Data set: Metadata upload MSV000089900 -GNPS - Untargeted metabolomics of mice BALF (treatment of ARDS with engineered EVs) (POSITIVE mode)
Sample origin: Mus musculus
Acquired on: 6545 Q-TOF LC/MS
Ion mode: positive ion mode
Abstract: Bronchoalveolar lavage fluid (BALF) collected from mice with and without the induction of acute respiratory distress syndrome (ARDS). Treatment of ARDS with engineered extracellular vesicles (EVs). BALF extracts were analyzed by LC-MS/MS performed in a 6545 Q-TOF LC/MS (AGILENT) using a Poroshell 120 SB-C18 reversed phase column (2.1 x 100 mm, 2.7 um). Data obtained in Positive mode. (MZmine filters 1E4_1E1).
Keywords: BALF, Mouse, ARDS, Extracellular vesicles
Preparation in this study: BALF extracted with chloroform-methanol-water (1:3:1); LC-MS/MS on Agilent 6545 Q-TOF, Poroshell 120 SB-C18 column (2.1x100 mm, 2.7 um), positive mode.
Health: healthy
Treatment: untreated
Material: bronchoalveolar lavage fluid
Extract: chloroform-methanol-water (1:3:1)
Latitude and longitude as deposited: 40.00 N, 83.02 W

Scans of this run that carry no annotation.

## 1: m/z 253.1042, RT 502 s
strong (>30%): 84.957 121.064 188.906 216.941 253.102
medium (5-30%): 100.992 150.994 159.011 175.896 203.028 209.106 217.961 220.956 234.906

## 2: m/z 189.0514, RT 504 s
strong (>30%): 84.958 99.986 100.964 122.966 125.934 137.953
medium (5-30%): 88.974 116.929 128.102 134.937 135.080 144.929 145.047 160.940

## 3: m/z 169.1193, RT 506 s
strong (>30%): 58.064 62.990 88.998 106.985 118.920 119.008 133.023 136.930 137.026 151.033 169.118
medium (5-30%): 77.035 87.954 136.960

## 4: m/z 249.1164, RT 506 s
strong (>30%): 227.104 249.116
medium (5-30%): 58.063 69.069 84.958 145.078 150.867 157.039 198.934 212.943 224.896 226.072 230.905 233.067

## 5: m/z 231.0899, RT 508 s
strong (>30%): 84.959 213.078
medium (5-30%): 54.984 60.043 69.069 102.967 154.927 166.961 168.909 180.878 180.974 182.934 195.067 231.092

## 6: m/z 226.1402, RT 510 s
strong (>30%): 194.115
medium (5-30%): 84.959 104.959 124.987 124.997 150.869 182.909 190.045 193.903 194.928 208.064 208.882
weak (<5%): 176.947 226.142

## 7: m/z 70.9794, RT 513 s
strong (>30%): 71.049
medium (5-30%): 70.981
weak (<5%): 71.094 71.104 71.229

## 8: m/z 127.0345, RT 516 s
strong (>30%): 109.023 127.034
medium (5-30%): 70.979 94.975 95.007 108.953 117.946
weak (<5%): 99.010 107.004 116.983

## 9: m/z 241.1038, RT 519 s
strong (>30%): 84.958 127.005 241.106
medium (5-30%): 81.032 87.123 140.985 141.039 160.898 164.928 180.075 204.866 208.905 223.063 223.979

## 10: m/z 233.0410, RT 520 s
strong (>30%): 59.067 98.975 101.059 113.958 135.899 136.929 140.984 160.918 160.938 162.101 168.955 182.906
medium (5-30%): 84.961 214.943

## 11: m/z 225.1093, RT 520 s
strong (>30%): 110.974 183.915 195.008 207.019 225.110
medium (5-30%): 84.957 122.964 131.007 135.041 146.918 160.939 162.904 172.931 183.950

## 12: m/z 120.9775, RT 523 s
strong (>30%): 88.952
medium (5-30%): 84.959 90.996 91.031 92.900 93.012 102.968 103.004 103.034 120.977

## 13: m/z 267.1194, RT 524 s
strong (>30%): 84.960 88.976 109.102 149.095 158.899 193.083 194.942 203.105 216.938 228.825 234.936 239.874 267.122
medium (5-30%): 157.892

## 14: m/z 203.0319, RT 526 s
strong (>30%): 203.030
medium (5-30%): 170.991 185.005
weak (<5%): 77.039 148.957 157.045 157.082 170.912 170.957 171.064 184.941 185.060 186.952 190.847

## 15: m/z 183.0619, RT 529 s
strong (>30%): 56.965 84.959 93.013 118.962 133.024 136.930 148.927 150.921 154.941
medium (5-30%): 64.956 73.004 95.084 100.956 117.932

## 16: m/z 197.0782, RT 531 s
strong (>30%): 55.054 80.967 129.019 132.902 137.093 145.050 146.959 149.015 161.917 164.944 165.042 178.913 179.152 197.078

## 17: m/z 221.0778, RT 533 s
strong (>30%): 68.997 78.921 84.961 97.967 129.002 130.924 132.900 144.913 156.958 189.924 202.948 202.979
medium (5-30%): 62.951 192.889

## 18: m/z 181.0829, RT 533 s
strong (>30%): 116.986 149.010 181.083
medium (5-30%): 84.959 137.035 149.050 162.934 163.015 163.038
weak (<5%): 121.006 152.956 162.990 163.076 170.984

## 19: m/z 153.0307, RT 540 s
strong (>30%): 88.953 105.009
medium (5-30%): 83.048 84.958 90.993 103.011 104.958 106.960 107.030 107.083 120.954 121.003 122.968 135.021

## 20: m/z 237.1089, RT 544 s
strong (>30%): 79.051 84.959 160.964 170.933 175.863 182.962 186.974 190.939 208.947 218.932 218.966
medium (5-30%): 130.887 160.900 198.885

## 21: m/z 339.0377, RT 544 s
strong (>30%): 146.978 181.090 204.983 224.896 239.084 249.006 250.997 251.125 279.123 281.093 293.824
medium (5-30%): 165.054 288.943 321.036

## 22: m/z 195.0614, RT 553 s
strong (>30%): 84.959
medium (5-30%): 74.932 130.962 142.948 147.019 148.956 156.140 161.933 176.909

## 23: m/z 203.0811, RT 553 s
strong (>30%): 138.961 152.979
medium (5-30%): 56.966 70.978 84.957 122.968 127.003 139.962 140.964 158.114 160.108 166.995 167.104 170.988

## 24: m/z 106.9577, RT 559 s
strong (>30%): 59.007 74.930 75.001 79.053 89.018
medium (5-30%): 56.960 63.001 77.017 82.964 88.952

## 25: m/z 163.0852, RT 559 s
strong (>30%): 84.960 130.965
medium (5-30%): 116.986 130.999 163.086

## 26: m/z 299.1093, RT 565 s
strong (>30%): 213.070 299.106
medium (5-30%): 84.960 88.952 109.010 158.971 169.031 195.061 197.896 209.839 221.103 246.154 268.034 281.044

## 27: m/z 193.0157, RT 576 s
strong (>30%): 84.959 117.001 160.990 161.018
medium (5-30%): 95.084 99.011 104.991 116.931 116.977 118.909 131.007 133.098 149.130 182.971

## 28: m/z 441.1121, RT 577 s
strong (>30%): 177.043 181.010 199.018 200.022 265.085 301.125 365.418 423.118 441.110
medium (5-30%): 197.942 213.095 302.957 311.066 387.902

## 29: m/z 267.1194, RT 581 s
strong (>30%): 267.117
medium (5-30%): 83.020 127.074 202.916 234.906 234.949 235.950 252.838
weak (<5%): 119.083 208.936 221.888 230.959 248.941 249.109

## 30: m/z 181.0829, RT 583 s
strong (>30%): 84.959
medium (5-30%): 93.013 93.066 116.932 116.975 117.921 121.009 133.007 134.938 148.999 163.014
weak (<5%): 102.997 150.961 155.897

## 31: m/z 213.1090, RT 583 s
strong (>30%): 56.963 80.022 84.960 85.082 118.944 163.015 178.973
medium (5-30%): 91.003 116.933 134.940 162.928 162.976 180.874 182.976

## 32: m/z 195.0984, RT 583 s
strong (>30%): 84.959
medium (5-30%): 58.961 88.998 133.007 145.024 148.956 150.959 163.013 195.101
weak (<5%): 163.068 177.145

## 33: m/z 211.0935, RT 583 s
strong (>30%): 100.077 134.910 148.934 151.034 161.021 192.936 193.047 211.090
medium (5-30%): 56.963 80.950 100.124 147.011 161.074 177.862

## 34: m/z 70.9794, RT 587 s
strong (>30%): 70.979
medium (5-30%): 57.497

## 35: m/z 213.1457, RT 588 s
strong (>30%): 84.958 122.967 213.149
medium (5-30%): 82.942 95.050 126.966 137.076 138.945 148.958 167.034 169.937 171.928 180.966 184.979

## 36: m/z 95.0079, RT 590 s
strong (>30%): 95.008
medium (5-30%): 64.999 68.011 74.998 76.995 92.990
weak (<5%): 55.052 67.001 93.025

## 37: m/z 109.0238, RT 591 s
strong (>30%): 79.013 109.024
medium (5-30%): 59.006 76.927 84.960 88.964 91.063 92.982 100.026

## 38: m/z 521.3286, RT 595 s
strong (>30%): 521.329
medium (5-30%): 115.077 193.018 236.142 249.074 257.112 371.099 437.356 482.199 490.223
weak (<5%): 260.106 399.744 470.740 485.108

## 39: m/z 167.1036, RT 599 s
strong (>30%): 74.931 84.957 88.953 105.009 120.954
medium (5-30%): 90.967 102.932 104.945 106.974 107.025 109.063 116.960 136.982 167.104

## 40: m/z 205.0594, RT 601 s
strong (>30%): 84.959 124.965 140.959 154.974
medium (5-30%): 99.043 105.016 114.982 119.010 122.001 122.944 130.989 145.018 172.986 186.998

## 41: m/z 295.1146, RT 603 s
strong (>30%): 226.963 244.973 295.113
medium (5-30%): 96.941 123.040 149.057 179.101 185.111 192.996 212.896 212.926 244.912 249.878 258.948

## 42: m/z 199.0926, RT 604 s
strong (>30%): 199.093
medium (5-30%): 85.066 88.951 166.957 167.042 169.049 180.946 180.971
weak (<5%): 152.996 163.944 165.030 167.058 168.996

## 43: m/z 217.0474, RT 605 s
strong (>30%): 70.979 74.931 84.960 136.981 138.927 152.903 152.979 166.994 170.968 184.955 199.077
medium (5-30%): 148.917 160.979 168.981

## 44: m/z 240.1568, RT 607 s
strong (>30%): 84.954 151.108 173.917 208.127 213.053
medium (5-30%): 109.099 134.067 160.939 162.092 164.941 184.130 189.938 190.939 240.154

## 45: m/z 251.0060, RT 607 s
strong (>30%): 188.970 205.002
medium (5-30%): 56.965 85.027 98.976 113.025 142.981 145.015 163.108 174.965 183.909 190.944 193.065 214.941

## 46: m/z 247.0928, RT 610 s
strong (>30%): 84.960 111.012 136.929 140.917 152.983 166.969 170.925 178.976 182.965 201.077 208.037 210.930 211.002 214.917

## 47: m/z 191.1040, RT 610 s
strong (>30%): 191.103
medium (5-30%): 101.058
weak (<5%): 131.108 144.978 146.043 158.960 159.010 161.081 162.026 165.975 173.050 173.068

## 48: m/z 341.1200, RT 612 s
strong (>30%): 55.055 58.062 84.958 89.058 169.046 263.058 276.944 276.966 281.168 290.922 310.692 341.117
medium (5-30%): 255.853 274.173

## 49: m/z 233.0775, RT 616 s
strong (>30%): 233.076
medium (5-30%): 74.931 84.956 100.971 118.917 126.969 136.931 156.948 168.959 170.963 178.951 182.977 187.025 187.066

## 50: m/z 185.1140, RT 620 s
strong (>30%): 84.959 88.952 108.952 120.952 122.970 136.983 152.026 152.897 152.980 167.042 185.118
medium (5-30%): 136.902 153.025 182.916

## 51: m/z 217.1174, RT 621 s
strong (>30%): 84.959 87.955 95.012 117.034 122.968 139.987 148.956 156.929 166.994 174.965 184.999 188.904 198.931 199.189

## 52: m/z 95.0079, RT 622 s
strong (>30%): 95.007
medium (5-30%): 63.025 75.003
weak (<5%): 62.947 76.995

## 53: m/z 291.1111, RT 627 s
strong (>30%): 201.078 245.104
medium (5-30%): 113.028 157.053 291.114

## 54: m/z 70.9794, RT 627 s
strong (>30%): 71.049
medium (5-30%): 70.979
weak (<5%): 71.083 71.093

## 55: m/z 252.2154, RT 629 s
strong (>30%): 84.957 112.987 157.050 188.905 189.035 198.127 205.008 213.942
medium (5-30%): 125.948 141.987 187.933 192.064 202.958 234.912

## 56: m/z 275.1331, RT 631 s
strong (>30%): 141.075 185.101 229.128
medium (5-30%): 55.055 84.959 100.110 119.036 139.059 142.075 159.082 186.102 192.935 211.083 230.898

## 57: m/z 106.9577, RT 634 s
strong (>30%): 59.006 74.931 75.002 77.017 89.019 93.011 106.957
medium (5-30%): 78.924 88.930 89.041 92.952 93.086

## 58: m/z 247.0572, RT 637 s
strong (>30%): 136.930 140.914 170.928 182.926 182.962 189.025 196.987 200.930 201.077 215.118 238.134
medium (5-30%): 69.068 98.094 198.906

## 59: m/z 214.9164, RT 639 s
strong (>30%): 214.917
medium (5-30%): 118.963 136.928 182.934 196.896
weak (<5%): 172.133 182.191 182.959 182.994 183.018 196.970 196.998 197.029 197.111

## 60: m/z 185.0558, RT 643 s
strong (>30%): 120.956 121.007 122.966 136.984 152.980 166.994 167.047
medium (5-30%): 74.934 83.049 97.099 105.006 106.971 134.963 140.915

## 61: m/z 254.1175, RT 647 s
strong (>30%): 254.118
medium (5-30%): 74.932 109.028 171.927 175.956 178.064 188.908 190.934 195.111 208.939 218.948 227.025
weak (<5%): 151.922 221.941

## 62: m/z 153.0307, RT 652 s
strong (>30%): 88.951 120.979 135.019 153.031
medium (5-30%): 69.071 109.060 111.045 121.005 121.044 137.015

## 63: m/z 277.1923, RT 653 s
strong (>30%): 56.963 84.959 100.986 142.069 175.108 185.964 198.911 226.905 227.886 244.916
medium (5-30%): 133.001 183.960 213.802 216.944

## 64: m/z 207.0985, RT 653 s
strong (>30%): 56.965 58.958 84.960 100.947 142.944 142.959 189.009 207.100
medium (5-30%): 121.007 129.021 129.946 156.992 175.009 200.885

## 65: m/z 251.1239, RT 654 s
strong (>30%): 89.062 96.934 105.070 152.973 174.952 179.062 186.986 190.923 194.945 201.037 205.021 214.909 215.035 219.056

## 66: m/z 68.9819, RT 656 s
strong (>30%): 68.472 69.034
medium (5-30%): 68.984

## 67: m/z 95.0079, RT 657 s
strong (>30%): 95.008
medium (5-30%): 64.997 77.040 92.993
weak (<5%): 75.004

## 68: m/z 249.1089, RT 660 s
strong (>30%): 83.979 90.975 95.047 115.005 119.049 123.082 126.914 174.115 198.935 198.979 203.105 230.959 231.076
medium (5-30%): 216.939

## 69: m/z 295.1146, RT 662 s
strong (>30%): 197.805 230.888 230.955 264.156 265.816 267.109 280.176 295.112
medium (5-30%): 154.964 164.945 216.943 216.994 244.980 258.869

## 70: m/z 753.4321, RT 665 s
strong (>30%): 717.456 753.432
weak (<5%): 466.059 633.394 699.436 703.463 718.463

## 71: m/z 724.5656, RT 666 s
strong (>30%): 679.509
medium (5-30%): 661.493 680.508

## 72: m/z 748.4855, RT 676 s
strong (>30%): 702.479
medium (5-30%): 81.031 82.038 84.054 178.093 203.144 265.140 317.687 343.188 364.722 434.270 703.477 719.208 727.302

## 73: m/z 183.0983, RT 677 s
strong (>30%): 103.011 110.988 114.915 133.024 133.957 150.960
medium (5-30%): 86.951 119.046 132.977 138.036 138.912 147.036 165.011 183.100

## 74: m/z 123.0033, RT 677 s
strong (>30%): 58.953 75.001 89.959 90.903 90.978
medium (5-30%): 60.986 62.982 64.997 66.981 81.071 89.970 92.991 104.960 110.989

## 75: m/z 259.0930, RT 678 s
strong (>30%): 60.081 84.958 119.049 120.049 148.960 175.150 181.056 181.072 194.858 194.933 207.035 226.965 259.090
medium (5-30%): 188.941

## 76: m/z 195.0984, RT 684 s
strong (>30%): 84.960
medium (5-30%): 109.024 116.986 130.943 130.961 136.926 142.944 146.925 147.024 148.951 149.091 162.955 166.942 177.032

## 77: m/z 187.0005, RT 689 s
strong (>30%): 187.000
medium (5-30%): 123.118 136.931 154.978 154.998 155.028 168.989
weak (<5%): 149.062 149.118 168.879 168.958

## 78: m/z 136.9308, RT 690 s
strong (>30%): 136.931
medium (5-30%): 82.957 84.958 90.948 92.962 102.951 105.991 109.021 118.920 119.007 120.959 121.028 121.041 122.955

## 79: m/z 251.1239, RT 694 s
strong (>30%): 84.956 93.059 111.045 114.951 135.080 200.964 212.912 214.943 232.949 251.124
medium (5-30%): 131.049 137.096 142.984 218.964

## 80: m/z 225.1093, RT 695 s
strong (>30%): 55.052 69.065 85.064 105.031 134.973 148.964 161.092 163.913 164.897 175.929 178.994 188.910 195.006 225.111

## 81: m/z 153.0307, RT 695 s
strong (>30%): 88.952 153.031
medium (5-30%): 65.039 86.953 104.938 116.984 120.977 121.007 135.018 135.114 137.056
weak (<5%): 84.963 92.048 121.045

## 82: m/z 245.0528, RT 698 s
strong (>30%): 84.959 144.960 227.043
medium (5-30%): 98.937 149.054 157.801 170.089 180.957 184.856 189.039 199.046 212.896 212.987 224.903

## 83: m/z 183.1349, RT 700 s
strong (>30%): 58.959 107.083 132.894 133.024 178.919 183.135
medium (5-30%): 68.983 102.923 103.011 118.962 118.976 122.932 132.978 152.084

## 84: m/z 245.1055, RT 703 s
strong (>30%): 84.960 189.045 227.041
medium (5-30%): 125.026 143.033 144.959 158.907 170.967 180.970 194.950 198.916 212.967 227.140 245.103

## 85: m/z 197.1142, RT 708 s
strong (>30%): 69.068 90.975 95.082 121.002 129.919 132.905 133.025 134.943 137.129 147.040 150.940 176.963 181.047
medium (5-30%): 117.028

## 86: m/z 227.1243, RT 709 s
strong (>30%): 84.960 90.972 110.101 162.939 190.925 194.935 227.126
medium (5-30%): 57.068 74.936 111.042 158.975 178.915 181.046 194.955

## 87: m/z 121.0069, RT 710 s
strong (>30%): 88.952 88.966 121.007
medium (5-30%): 57.068 64.978 75.003 88.907 91.033 93.012 102.968 103.038

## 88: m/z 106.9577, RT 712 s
strong (>30%): 74.930 92.956 106.958
medium (5-30%): 75.006 77.019 78.952 88.948 89.020 89.060 90.992 97.959
weak (<5%): 105.010

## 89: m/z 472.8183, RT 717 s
strong (>30%): 472.818
weak (<5%): 89.024 299.189 350.223 412.271 445.300 463.310

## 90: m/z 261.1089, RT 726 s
strong (>30%): 84.957 101.114 194.902 210.928 211.061 214.979 222.913 224.968 242.935 243.072 243.940 261.108
medium (5-30%): 114.060 192.983

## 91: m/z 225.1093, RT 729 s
strong (>30%): 84.959 90.975 95.081 121.099 127.110 162.973 178.950 193.038 207.951 225.112
medium (5-30%): 162.987 174.964 195.008 218.007
